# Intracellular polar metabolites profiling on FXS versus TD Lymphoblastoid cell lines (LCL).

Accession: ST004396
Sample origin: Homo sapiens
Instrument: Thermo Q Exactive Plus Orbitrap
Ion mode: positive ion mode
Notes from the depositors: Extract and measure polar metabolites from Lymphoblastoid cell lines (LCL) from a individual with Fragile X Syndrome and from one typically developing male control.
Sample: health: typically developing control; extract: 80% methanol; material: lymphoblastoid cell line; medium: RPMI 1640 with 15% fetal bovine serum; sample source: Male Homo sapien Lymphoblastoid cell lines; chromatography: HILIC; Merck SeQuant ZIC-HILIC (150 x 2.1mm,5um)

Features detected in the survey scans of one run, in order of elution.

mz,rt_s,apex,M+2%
152.100,700,2.3e4,-
226.122,700,2.3e4,-
297.916,700,2.1e4,-
284.295,700,1.7e4,-
357.249,702,7.4e4,-
207.138,702,2.7e4,-
133.076,702,1.8e4,-
179.129,703,4.0e4,-
189.135,703,3.5e4,-
151.087,703,3.2e4,-
585.960,703,2.8e4,-
236.149,703,2.7e4,-
216.123,703,2.5e4,-
112.112,703,2.4e4,-
586.994,705,8.4e4,-
563.978,705,8.3e4,-
567.963,705,3.9e4,-
126.128,705,2.9e4,-
112.040,705,2.5e4,-
73.085,706,3.3e4,-
199.170,706,2.3e4,-
244.190,706,2.0e4,-
120.081,706,1.9e4,-
124.053,706,1.9e4,-
220.206,706,1.8e4,-
545.982,708,7.7e4,-
569.056,708,2.8e4,-
190.126,708,2.4e4,-
665.926,708,2.3e4,-
181.122,709,3.0e4,-
122.060,709,3.0e4,-
237.169,709,2.0e4,-
74.099,711,2.4e4,-
110.097,711,2.3e4,-
159.157,712,3.5e4,-
227.164,712,2.6e4,-
297.242,712,2.6e4,-
377.229,712,2.6e4,-
144.102,714,1.5e5,-
124.042,714,7.2e4,-
